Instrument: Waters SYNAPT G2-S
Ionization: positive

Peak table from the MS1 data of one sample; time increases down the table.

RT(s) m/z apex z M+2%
249 422.469 2.3e2 - -
249 856.316 1.7e2 - -
251 1057.287 3.9e2 - -
251 460.476 3.7e2 - -
251 365.155 3.4e2 - -
251 779.148 3.3e2 - -
251 283.174 3.1e2 - -
251 376.354 2.2e2 - -
251 269.300 1.8e2 - -
251 363.308 1.7e2 - -
251 1001.208 1.6e2 - -
251 133.085 1.4e2 - -
254 837.239 3.4e2 - -
254 614.179 2.3e2 - -
254 112.895 1.9e2 - -
256 711.211 3.5e2 - -
256 780.151 2.9e2 - -
256 338.342 2.9e2 - -
256 332.992 2.3e2 - -
256 1023.302 2.0e2 - -
256 321.296 1.6e2 - -
256 368.423 1.5e2 - -
256 818.676 1.2e2 - -
258 282.051 4.5e2 - -
258 731.127 4.3e2 - -
258 171.148 2.7e2 - -
258 321.130 2.5e2 - -
258 300.287 2.2e2 - -
258 211.143 1.8e2 - -
258 571.599 1.6e2 - -
260 984.284 4.8e2 - -
260 176.875 1.9e2 - -
260 815.656 1.7e2 - -
262 362.305 4.0e2 - -
262 488.510 3.2e2 - -
262 590.427 2.6e2 - -
262 766.529 2.3e2 - -
262 162.111 1.9e2 - -
264 909.265 7.3e2 1 -
264 836.240 5.4e2 - -
